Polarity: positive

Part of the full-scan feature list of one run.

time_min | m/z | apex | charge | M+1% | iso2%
13.39 | 614.497 | 7.1e0 | - | - | -
13.40 | 186.984 | 3.1e1 | - | - | -
13.40 | 114.014 | 8.1e0 | - | - | -
13.41 | 140.998 | 4.1e1 | - | - | -
13.41 | 243.889 | 3.7e1 | - | - | -
13.41 | 113.966 | 2.6e1 | - | - | -
13.41 | 337.280 | 2.5e1 | - | - | -
13.41 | 167.995 | 8.1e0 | - | - | -
13.41 | 101.972 | 5.5e0 | - | - | -
13.42 | 201.011 | 7.1e0 | - | - | -
13.42 | 112.121 | 5.1e0 | - | - | -
13.43 | 158.965 | 2.4e1 | - | - | -
13.43 | 112.969 | 8.1e0 | - | - | -
13.43 | 149.024 | 7.1e0 | - | - | -
13.44 | 101.509 | 1.3e1 | - | - | -
13.44 | 126.969 | 7.1e0 | - | - | -
13.46 | 457.242 | 8.1e0 | - | - | -
13.47 | 114.018 | 9.6e0 | - | - | -
13.49 | 188.982 | 5.1e0 | - | - | -
13.50 | 113.968 | 2.8e1 | - | - | -
13.51 | 145.959 | 2.8e1 | - | - | -
13.51 | 130.971 | 6.1e0 | - | - | -
13.53 | 541.195 | 2.9e1 | - | - | -
13.53 | 284.907 | 1.3e1 | - | - | -
13.53 | 182.190 | 7.1e0 | - | - | -
13.54 | 143.965 | 4.6e1 | - | - | -
13.54 | 113.017 | 2.9e1 | - | - | -
13.54 | 100.959 | 1.3e1 | - | - | -
13.55 | 158.966 | 1.5e1 | - | - | -
13.56 | 304.976 | 1.6e1 | - | - | -
13.56 | 313.915 | 1.1e1 | - | - | -
13.56 | 149.026 | 7.1e0 | - | - | -
13.56 | 466.268 | 3.5e1 | - | - | -
13.56 | 223.991 | 2.3e1 | - | - | -
13.56 | 270.599 | 1.3e1 | - | - | -
13.56 | 156.997 | 1.1e1 | - | - | -
13.57 | 115.969 | 2.6e1 | - | - | -
13.57 | 337.282 | 2.2e1 | - | - | -
13.57 | 639.128 | 1.6e1 | - | - | -
13.57 | 140.958 | 8.4e0 | - | - | -
13.57 | 108.024 | 7.1e0 | - | - | -
13.58 | 101.072 | 1.9e1 | - | - | -
13.58 | 144.986 | 1.2e1 | - | - | -
13.58 | 117.961 | 1.1e1 | - | - | -
13.58 | 124.965 | 6.2e0 | - | - | -
13.59 | 965.543 | 1.8e1 | - | - | -
13.60 | 484.285 | 1.5e1 | - | - | -
13.60 | 102.089 | 9.1e0 | - | - | -
13.60 | 128.962 | 6.1e0 | - | - | -
13.61 | 292.114 | 7.1e0 | - | - | -
13.61 | 142.994 | 1.7e1 | - | - | -
13.61 | 284.914 | 1.5e1 | - | - | -
13.61 | 966.551 | 9.5e0 | - | - | -
13.61 | 114.075 | 7.1e0 | - | - | -
13.62 | 102.510 | 6.1e0 | - | - | -
13.63 | 100.015 | 1.9e1 | - | - | -
13.63 | 138.979 | 9.3e0 | - | - | -
13.64 | 245.885 | 1.6e1 | - | - | -
13.64 | 114.014 | 7.1e0 | - | - | -
13.65 | 100.963 | 6.1e0 | - | - | -
13.66 | 145.956 | 2.4e1 | - | - | -
13.66 | 965.544 | 1.7e1 | - | - | -
13.66 | 443.334 | 9.1e0 | - | - | -
13.66 | 182.195 | 7.1e0 | - | - | -
13.67 | 111.113 | 7.5e0 | - | - | -
13.67 | 188.976 | 6.1e0 | - | - | -
13.67 | 124.956 | 5.1e0 | - | - | -
13.67 | 790.602 | 9.1e0 | - | - | -
13.67 | 101.967 | 6.2e0 | - | - | -
13.68 | 271.095 | 1.7e1 | - | - | -
13.68 | 137.965 | 1.3e1 | - | - | -
13.69 | 580.204 | 1.2e1 | - | - | -
13.70 | 391.283 | 7.1e0 | - | - | -
13.71 | 108.517 | 6.1e0 | - | - | -
13.72 | 302.981 | 3.4e1 | - | - | -
13.72 | 241.889 | 2.8e1 | - | - | -
13.72 | 290.615 | 2.0e1 | - | - | -
13.72 | 117.964 | 1.1e1 | - | - | -
13.72 | 110.019 | 2.6e1 | - | - | -
13.72 | 686.128 | 5.2e0 | - | - | -
13.73 | 142.990 | 1.8e1 | - | - | -
13.73 | 291.615 | 1.0e1 | - | - | -
13.74 | 243.890 | 3.6e1 | - | - | -
13.74 | 100.012 | 2.3e1 | - | - | -
13.74 | 101.074 | 2.0e1 | - | - | -
13.75 | 790.609 | 1.0e1 | 1 | 70 | -
13.75 | 183.966 | 8.1e0 | - | - | -
13.76 | 185.993 | 7.4e0 | - | - | -
13.78 | 113.968 | 1.7e1 | - | - | -
13.78 | 620.614 | 1.2e1 | - | - | -
13.78 | 124.961 | 7.1e0 | - | - | -
13.79 | 448.255 | 2.2e1 | - | - | -
13.80 | 112.517 | 3.0e1 | - | - | -
13.80 | 158.960 | 1.5e1 | - | - | -
13.80 | 144.982 | 1.3e1 | - | - | -
13.81 | 245.883 | 2.5e1 | - | - | -
13.81 | 186.984 | 2.0e1 | - | - | -
13.81 | 101.010 | 1.3e1 | - | - | -
13.82 | 115.967 | 3.4e1 | - | - | -
13.82 | 541.186 | 3.2e1 | - | - | -
13.82 | 101.507 | 1.6e1 | - | - | -
13.82 | 1021.474 | 7.1e0 | - | - | -
13.83 | 241.886 | 2.7e1 | - | - | -
13.83 | 223.993 | 2.1e1 | - | - | -
13.83 | 271.096 | 1.9e1 | - | - | -
13.83 | 408.363 | 1.2e1 | - | - | -
13.83 | 128.957 | 1.0e1 | - | - | -
13.83 | 111.979 | 8.9e0 | - | - | -
13.84 | 100.014 | 2.0e1 | - | - | -
13.84 | 125.970 | 1.0e1 | - | - | -
13.85 | 182.962 | 3.7e1 | - | - | -
13.85 | 113.016 | 3.3e1 | - | - | -
13.85 | 448.251 | 2.1e1 | - | - | -
13.85 | 165.987 | 1.9e1 | - | - | -
13.85 | 526.435 | 5.7e0 | - | - | -
13.86 | 965.531 | 1.8e1 | - | - | -
13.86 | 658.535 | 1.2e1 | - | - | -
13.87 | 290.611 | 2.3e1 | - | - | -
13.87 | 702.549 | 1.3e1 | - | - | -
13.87 | 102.126 | 6.1e0 | - | - | -
13.87 | 536.505 | 5.5e0 | - | - | -
13.88 | 154.970 | 1.8e1 | - | - | -
13.89 | 140.995 | 4.2e1 | - | - | -
13.89 | 483.274 | 3.7e1 | - | - | -
13.89 | 291.614 | 1.0e1 | - | - | -
13.89 | 163.990 | 7.1e0 | - | - | -
13.89 | 182.194 | 6.1e0 | - | - | -
13.89 | 304.982 | 8.1e0 | - | - | -
13.90 | 270.099 | 3.4e1 | - | - | -
13.90 | 158.961 | 1.6e1 | - | - | -
13.90 | 313.269 | 1.4e1 | - | - | -
13.90 | 639.133 | 1.1e1 | - | - | -
13.90 | 144.988 | 1.1e1 | - | - | -
13.90 | 578.568 | 8.1e0 | - | - | -
13.91 | 114.088 | 7.9e0 | - | - | -
13.91 | 188.984 | 7.1e0 | - | - | -
13.92 | 117.964 | 1.0e1 | - | - | -
13.93 | 284.915 | 2.4e1 | - | - | -
13.94 | 112.521 | 2.8e1 | - | - | -
13.94 | 578.580 | 8.1e0 | - | - | -
13.94 | 114.014 | 7.1e0 | - | - | -
13.95 | 145.959 | 3.1e1 | - | - | -
13.96 | 137.971 | 1.0e1 | - | - | -
13.97 | 245.883 | 1.9e1 | - | - | -
13.97 | 138.977 | 1.3e1 | - | - | -
13.98 | 614.490 | 1.9e1 | - | - | -
13.98 | 634.640 | 6.1e0 | - | - | -
13.99 | 101.012 | 1.4e1 | - | - | -
14.00 | 183.963 | 6.4e0 | - | - | -
14.00 | 140.999 | 3.8e1 | - | - | -
14.00 | 186.983 | 3.7e1 | - | - | -
14.00 | 224.990 | 7.1e0 | - | - | -
14.00 | 112.967 | 6.6e0 | - | - | -
14.01 | 100.010 | 1.9e1 | - | - | -
14.01 | 113.523 | 9.1e0 | - | - | -
14.03 | 284.919 | 1.9e1 | - | - | -
14.04 | 142.993 | 1.4e1 | - | - | -
14.04 | 313.907 | 1.0e1 | - | - | -
14.05 | 101.508 | 1.7e1 | - | - | -
14.06 | 102.124 | 9.6e0 | - | - | -
14.07 | 145.957 | 2.7e1 | - | - | -
14.07 | 101.966 | 1.1e1 | - | - | -
14.07 | 438.401 | 1.0e1 | - | - | -
14.07 | 140.960 | 9.2e0 | - | - | -
14.07 | 352.331 | 9.1e0 | - | - | -
14.07 | 185.989 | 7.1e0 | - | - | -
14.07 | 512.515 | 5.1e0 | - | - | -
14.09 | 182.966 | 4.3e1 | - | - | -
14.09 | 282.917 | 7.1e0 | - | - | -
14.10 | 182.970 | 4.4e1 | - | - | -
14.10 | 182.195 | 6.1e0 | - | - | -
14.11 | 592.596 | 7.1e0 | - | - | -
14.11 | 562.546 | 6.1e0 | - | - | -
14.11 | 145.954 | 2.8e1 | - | - | -
14.12 | 286.911 | 9.1e0 | - | - | -
14.12 | 606.621 | 7.1e0 | - | - | -
14.12 | 492.469 | 6.1e0 | - | - | -
14.14 | 113.016 | 3.6e1 | - | - | -
14.14 | 114.017 | 1.2e1 | - | - | -
14.16 | 201.004 | 6.1e0 | - | - | -
14.17 | 102.093 | 7.1e0 | - | - | -
14.17 | 146.981 | 7.1e0 | - | - | -
14.18 | 145.960 | 2.7e1 | - | - | -
14.18 | 101.510 | 1.3e1 | - | - | -
14.19 | 110.019 | 2.1e1 | - | - | -
14.19 | 165.989 | 1.9e1 | - | - | -
14.19 | 100.067 | 5.4e0 | - | - | -
14.20 | 140.997 | 4.3e1 | - | - | -
14.20 | 102.130 | 9.5e0 | - | - | -
14.21 | 156.995 | 9.1e0 | - | - | -
14.22 | 101.506 | 1.0e1 | - | - | -
14.22 | 242.897 | 7.1e0 | - | - | -
14.22 | 114.014 | 1.0e1 | - | - | -
14.22 | 153.978 | 6.1e0 | - | - | -
14.23 | 141.956 | 2.7e1 | - | - | -
14.23 | 113.964 | 1.2e1 | - | - | -
14.23 | 524.527 | 6.1e0 | - | - | -
14.23 | 167.988 | 5.1e0 | - | - | -
14.24 | 590.555 | 6.1e0 | - | - | -
14.24 | 111.981 | 5.5e0 | - | - | -
14.26 | 570.451 | 1.3e1 | - | - | -
14.27 | 568.568 | 1.0e1 | - | - | -
14.27 | 125.973 | 1.0e1 | - | - | -
14.27 | 142.992 | 2.0e1 | - | - | -
14.28 | 286.909 | 1.3e1 | - | - | -
14.29 | 186.980 | 3.1e1 | - | - | -
14.29 | 223.997 | 2.4e1 | - | - | -
14.30 | 215.890 | 6.1e0 | - | - | -
14.31 | 101.505 | 1.1e1 | - | - | -
14.32 | 113.965 | 1.4e1 | - | - | -
14.32 | 101.073 | 2.4e1 | - | - | -
14.32 | 637.647 | 5.1e0 | - | - | -
14.34 | 443.329 | 1.3e1 | - | - | -
14.34 | 178.989 | 5.4e0 | - | - | -
14.35 | 165.993 | 1.8e1 | - | - | -
14.35 | 156.999 | 9.4e0 | - | - | -
14.36 | 454.433 | 9.1e0 | - | - | -
14.36 | 291.894 | 6.1e0 | - | - | -
14.36 | 638.651 | 6.1e0 | - | - | -
14.37 | 113.019 | 2.9e1 | - | - | -
14.37 | 101.011 | 1.4e1 | - | - | -
14.37 | 256.915 | 1.1e1 | - | - | -
14.37 | 480.470 | 1.0e1 | - | - | -
14.38 | 141.956 | 2.3e1 | - | - | -
14.38 | 604.556 | 9.1e0 | - | - | -
14.38 | 490.433 | 1.4e1 | - | - | -
14.38 | 532.475 | 1.0e1 | - | - | -
14.39 | 153.965 | 6.1e0 | - | - | -
14.40 | 182.966 | 4.1e1 | - | - | -
14.40 | 466.437 | 1.5e1 | - | - | -
14.40 | 522.498 | 1.3e1 | - | - | -
14.40 | 482.465 | 1.2e1 | - | - | -
14.40 | 378.363 | 1.1e1 | - | - | -
14.40 | 610.627 | 8.1e0 | - | - | -
14.40 | 535.514 | 6.9e0 | - | - | -
14.41 | 178.989 | 9.0e0 | - | - | -
14.42 | 158.987 | 7.7e0 | - | - | -
14.42 | 102.093 | 5.1e0 | - | - | -
14.43 | 580.567 | 1.2e1 | - | - | -
14.43 | 602.596 | 8.1e0 | - | - | -
14.43 | 241.889 | 2.6e1 | - | - | -
14.43 | 506.463 | 1.0e1 | - | - | -
14.43 | 183.961 | 9.1e0 | - | - | -
14.43 | 707.502 | 6.1e0 | - | - | -
14.44 | 145.959 | 3.1e1 | - | - | -
14.44 | 100.014 | 2.2e1 | - | - | -
14.44 | 161.969 | 6.1e0 | - | - | -
14.45 | 101.506 | 1.5e1 | - | - | -
14.45 | 367.192 | 1.2e1 | - | - | -
14.45 | 565.564 | 9.1e0 | - | - | -
14.45 | 534.516 | 6.1e0 | - | - | -
14.46 | 141.986 | 3.1e1 | - | - | -
14.46 | 101.512 | 1.1e1 | - | - | -
14.46 | 504.471 | 1.0e1 | - | - | -
14.46 | 146.983 | 7.1e0 | - | - | -
14.46 | 113.515 | 6.1e0 | - | - | -
14.47 | 568.583 | 8.1e0 | - | - | -
14.48 | 540.554 | 9.1e0 | - | - | -
14.48 | 378.355 | 6.1e0 | - | - | -
14.49 | 480.442 | 1.2e1 | - | - | -
14.49 | 161.979 | 6.1e0 | - | - | -
14.50 | 142.991 | 1.9e1 | - | - | -
14.51 | 367.194 | 1.3e1 | - | - | -
14.51 | 620.623 | 1.0e1 | - | - | -
14.51 | 338.347 | 1.0e1 | - | - | -
14.51 | 476.430 | 6.1e0 | - | - | -
14.52 | 115.965 | 2.6e1 | - | - | -
14.53 | 156.996 | 8.4e0 | - | - | -
14.53 | 507.472 | 8.2e0 | - | - | -
14.53 | 510.429 | 6.5e0 | - | - | -
14.53 | 453.787 | 6.1e0 | - | - | -
14.54 | 494.469 | 1.6e1 | - | - | -
14.54 | 223.992 | 2.7e1 | - | - | -
14.54 | 286.912 | 1.3e1 | - | - | -
14.54 | 125.970 | 9.1e0 | - | - | -
14.54 | 102.505 | 5.8e0 | - | - | -
14.55 | 504.466 | 1.1e1 | - | - | -
14.55 | 639.149 | 8.2e0 | - | - | -
14.56 | 465.269 | 4.6e1 | - | - | -
14.56 | 141.984 | 3.7e1 | - | - | -
14.56 | 186.982 | 3.1e1 | - | - | -
14.56 | 646.628 | 8.1e0 | - | - | -
14.56 | 554.455 | 6.1e0 | - | - | -
14.57 | 182.963 | 4.5e1 | - | - | -
14.57 | 608.631 | 1.4e1 | - | - | -
14.57 | 526.442 | 7.1e0 | - | - | -
14.58 | 113.971 | 1.6e1 | - | - | -
14.58 | 610.625 | 7.1e0 | - | - | -
14.59 | 580.582 | 1.2e1 | 1 | 50 | -
14.59 | 640.133 | 9.1e0 | - | - | -
14.59 | 535.509 | 8.1e0 | - | - | -
14.60 | 579.582 | 7.8e0 | - | - | -
14.60 | 109.520 | 5.1e0 | - | - | -
14.60 | 659.626 | 7.5e0 | - | - | -
14.61 | 140.997 | 3.9e1 | - | - | -
14.61 | 182.968 | 3.8e1 | - | - | -
14.61 | 636.641 | 1.3e1 | - | - | -
14.61 | 188.977 | 7.1e0 | - | - | -
14.61 | 352.336 | 6.1e0 | - | - | -
14.62 | 223.993 | 3.0e1 | - | - | -
14.62 | 540.535 | 1.1e1 | - | - | -
14.62 | 154.966 | 8.7e0 | - | - | -
14.63 | 145.959 | 3.2e1 | - | - | -
14.63 | 138.980 | 1.8e1 | - | - | -
14.63 | 648.637 | 1.3e1 | - | - | -
14.64 | 550.547 | 1.2e1 | - | - | -
14.64 | 623.621 | 6.1e0 | - | - | -
14.65 | 156.990 | 9.3e0 | - | - | -
14.65 | 100.963 | 8.1e0 | - | - | -
14.65 | 593.585 | 5.4e0 | - | - | -
14.65 | 505.259 | 3.8e1 | - | - | -
14.65 | 117.961 | 1.1e1 | - | - | -
14.65 | 224.998 | 8.1e0 | - | - | -
14.66 | 654.330 | 3.5e1 | - | - | -
14.66 | 539.191 | 3.1e1 | - | - | -
14.66 | 576.557 | 1.4e1 | - | - | -
14.66 | 737.355 | 8.1e0 | - | - | -
14.66 | 543.188 | 6.1e0 | - | - | -
14.67 | 140.995 | 4.0e1 | - | - | -
14.67 | 144.985 | 1.7e1 | - | - | -
14.67 | 114.018 | 1.5e1 | - | - | -
14.67 | 147.952 | 7.1e0 | - | - | -
14.68 | 520.501 | 1.5e1 | - | - | -
14.68 | 655.348 | 1.5e1 | - | - | -
14.68 | 577.539 | 1.1e1 | - | - | -
14.68 | 165.996 | 1.1e1 | - | - | -
14.68 | 678.696 | 7.3e0 | - | - | -
14.68 | 673.640 | 6.1e0 | - | - | -
14.69 | 145.955 | 2.7e1 | - | - | -
14.69 | 115.969 | 2.7e1 | - | - | -
14.69 | 659.289 | 1.8e1 | - | - | -
14.69 | 604.584 | 1.5e1 | - | - | -
14.69 | 482.480 | 1.2e1 | - | - | -
14.70 | 448.265 | 2.2e1 | - | - | -
14.70 | 271.094 | 1.6e1 | - | - | -
14.70 | 244.883 | 1.3e1 | - | - | -
14.71 | 632.604 | 1.2e1 | - | - | -
14.71 | 596.627 | 9.1e0 | - | - | -
14.71 | 508.482 | 2.0e1 | - | - | -
14.71 | 524.515 | 1.4e1 | - | - | -
14.71 | 568.588 | 1.1e1 | - | - | -
14.71 | 507.471 | 1.0e1 | - | - | -
14.71 | 497.503 | 8.1e0 | - | - | -
14.72 | 241.891 | 1.8e1 | - | - | -
14.72 | 606.581 | 1.4e1 | - | - | -
14.72 | 544.484 | 9.1e0 | - | - | -
14.72 | 270.599 | 8.1e0 | - | - | -
14.72 | 628.612 | 7.1e0 | - | - | -
14.72 | 687.655 | 6.1e0 | - | - | -
14.73 | 186.979 | 3.5e1 | - | - | -
14.73 | 484.490 | 1.4e1 | - | - | -
14.73 | 609.619 | 1.1e1 | - | - | -
14.73 | 662.658 | 1.1e1 | - | - | -
14.73 | 554.465 | 8.6e0 | - | - | -
14.74 | 311.263 | 2.7e1 | - | - | -
14.74 | 565.542 | 1.2e1 | - | - | -
14.74 | 101.964 | 1.0e1 | - | - | -
14.74 | 114.079 | 9.1e0 | - | - | -
14.74 | 672.648 | 9.1e0 | - | - | -
14.74 | 511.502 | 6.0e0 | - | - | -
14.75 | 506.259 | 1.1e1 | - | - | -
14.76 | 140.996 | 4.7e1 | - | - | -
14.76 | 560.519 | 1.4e1 | - | - | -
14.76 | 270.103 | 2.4e1 | - | - | -
14.77 | 480.457 | 1.7e1 | - | - | -
14.77 | 541.571 | 7.9e0 | - | - | -
14.78 | 582.592 | 1.3e1 | - | - | -
14.78 | 100.959 | 8.2e0 | - | - | -
14.79 | 620.594 | 1.5e1 | - | - | -
14.80 | 505.257 | 3.4e1 | - | - | -
14.80 | 223.995 | 3.3e1 | - | - | -
14.80 | 510.502 | 2.4e1 | - | - | -
14.80 | 664.662 | 1.2e1 | - | - | -
14.80 | 290.617 | 8.1e0 | - | - | -
14.81 | 660.644 | 1.3e1 | - | - | -
14.82 | 534.497 | 2.4e1 | - | - | -
14.82 | 552.556 | 1.5e1 | - | - | -
14.82 | 452.422 | 9.1e0 | - | - | -
14.82 | 568.574 | 1.5e1 | - | - | -
14.82 | 644.613 | 1.5e1 | - | - | -
14.82 | 547.506 | 9.1e0 | - | - | -
14.82 | 137.968 | 9.1e0 | - | - | -
14.82 | 285.912 | 8.1e0 | - | - | -
14.82 | 102.075 | 7.1e0 | - | - | -
14.83 | 144.983 | 2.4e1 | - | - | -
14.83 | 564.553 | 1.7e1 | - | - | -
14.83 | 637.303 | 1.6e1 | - | - | -
14.83 | 337.271 | 6.2e0 | - | - | -
14.83 | 690.717 | 6.1e0 | - | - | -
14.84 | 594.594 | 2.0e1 | - | - | -
14.84 | 466.271 | 1.9e1 | - | - | -
14.84 | 660.631 | 1.1e1 | - | - | -
14.84 | 525.533 | 1.0e1 | - | - | -
14.84 | 567.558 | 9.1e0 | - | - | -
14.84 | 467.283 | 7.1e0 | - | - | -
14.84 | 682.601 | 5.1e0 | - | - | -
14.85 | 554.569 | 1.9e1 | - | - | -
14.85 | 484.484 | 1.1e1 | - | - | -
14.85 | 537.538 | 1.0e1 | - | - | -
14.85 | 102.091 | 9.1e0 | - | - | -
